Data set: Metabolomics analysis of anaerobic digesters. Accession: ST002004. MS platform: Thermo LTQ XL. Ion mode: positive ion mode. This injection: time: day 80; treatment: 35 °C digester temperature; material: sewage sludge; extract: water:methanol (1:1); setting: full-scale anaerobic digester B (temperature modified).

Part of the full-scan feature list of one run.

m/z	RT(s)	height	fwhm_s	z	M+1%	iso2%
150.094	1099	9.7e3	46	-	-	-
277.104	1099	8.1e3	6	-	-	-
164.106	1100	5.2e4	13	-	-	-
435.250	1100	2.0e4	62	-	-	-
114.091	1100	1.9e4	29	-	-	-
166.106	1101	1.2e5	25	1	7	-
287.116	1101	8.5e4	5	-	-	-
479.276	1101	4.3e4	9	-	-	-
146.099	1101	1.3e4	16	-	-	-
524.305	1101	1.3e4	13	-	-	-
195.122	1101	9.2e3	5	-	-	-
164.114	1102	4.7e4	7	-	-	-
268.098	1102	1.7e4	53	-	-	-
268.102	1103	1.3e4	18	-	-	-
118.086	1104	1.9e4	8	-	-	-
286.108	1104	1.5e4	16	-	-	-
166.112	1104	1.3e4	7	-	-	-
305.156	1104	8.3e3	6	-	-	-
87.091	1105	1.7e4	15	-	-	-
325.072	1106	1.8e4	6	-	-	-
96.921	1106	1.4e4	22	-	-	-
104.107	1106	1.1e4	13	-	-	-
330.336	1106	1.0e4	23	-	-	-
143.994	1106	9.3e3	9	-	-	-
377.007	1106	8.2e3	24	-	-	-
104.992	1106	2.3e4	10	-	-	-
105.042	1106	1.9e4	29	-	-	-
200.027	1108	2.5e4	16	-	-	-
200.018	1108	1.5e4	9	-	-	-
114.091	1108	1.2e4	4	-	-	-
64.016	1108	9.4e3	11	-	-	-
288.117	1111	1.4e4	22	-	-	-
101.071	1112	7.1e4	97	-	-	-
344.167	1112	2.0e4	15	-	-	-
325.072	1112	1.4e4	12	-	-	-
139.991	1112	9.7e3	20	-	-	-
165.109	1113	1.9e5	40	-	-	-
503.376	1113	8.9e3	10	-	-	-
256.938	1113	8.7e3	10	-	-	-
164.117	1115	2.0e4	7	-	-	-
104.992	1115	1.8e4	4	-	-	-
255.989	1115	9.7e3	10	-	-	-
193.143	1116	8.5e3	14	-	-	-
302.304	1116	8.5e3	4	-	-	-
268.097	1117	2.5e4	7	-	-	-
158.984	1118	1.1e4	32	-	-	-
181.028	1119	3.5e5	5	-	-	-
326.068	1119	1.1e4	4	-	-	-
164.099	1119	1.1e4	17	-	-	-
200.042	1119	9.3e3	10	-	-	-
164.079	1120	1.3e4	14	-	-	-
166.114	1120	1.3e4	29	-	-	-
167.963	1121	9.7e3	11	-	-	-
79.990	1121	9.7e3	8	-	-	-
166.113	1122	1.1e4	31	-	-	-
88.075	1123	8.0e4	96	-	-	-
480.280	1123	1.1e4	23	-	-	-
287.116	1124	1.1e5	43	-	-	-
192.141	1124	5.5e4	35	-	-	-
165.050	1124	8.4e3	4	-	-	-
98.975	1125	1.7e4	4	-	-	-
164.121	1125	8.7e3	17	-	-	-
325.072	1126	1.9e4	39	-	-	-
164.079	1126	1.4e4	17	-	-	-
286.121	1126	1.3e4	23	-	-	-
158.986	1126	1.2e4	12	-	-	-
81.987	1127	3.5e4	19	-	-	-
286.107	1127	1.7e4	25	-	-	-
200.019	1127	1.2e4	10	-	-	-
206.991	1127	1.0e4	16	-	-	-
356.472	1127	9.5e3	7	-	-	-
256.950	1127	9.5e3	18	-	-	-
202.027	1127	9.3e3	6	-	-	-
199.180	1128	1.0e4	15	-	-	-
267.171	1128	9.1e3	22	-	-	-
83.060	1130	1.3e4	53	-	-	-
65.019	1130	8.5e3	16	-	-	-
241.528	1130	8.5e3	19	-	-	-
204.015	1131	1.9e4	16	-	-	-
262.981	1131	9.2e3	20	-	-	-
140.001	1132	3.2e5	9	1	3	-
155.154	1132	9.6e3	14	-	-	-
167.110	1133	8.9e3	17	-	-	-
123.092	1134	9.0e3	8	-	-	-
77.071	1136	2.2e4	12	-	-	-
164.106	1137	4.3e4	4	-	-	-
200.026	1137	2.8e4	8	-	-	-
207.159	1137	8.9e3	25	-	-	-
140.001	1138	3.3e5	9	-	-	-
150.094	1138	1.1e4	10	-	-	-
60.045	1138	1.1e4	11	-	-	-
256.952	1138	9.1e3	14	-	-	-
204.015	1139	1.7e4	75	-	-	-
286.122	1139	1.0e4	14	-	-	-
165.109	1141	2.3e5	22	-	-	-
406.202	1141	9.8e3	25	-	-	-
181.028	1142	3.4e5	47	-	-	-
164.140	1142	9.9e3	12	-	-	-
217.104	1142	9.7e3	16	-	-	-
289.113	1142	8.6e3	10	-	-	-
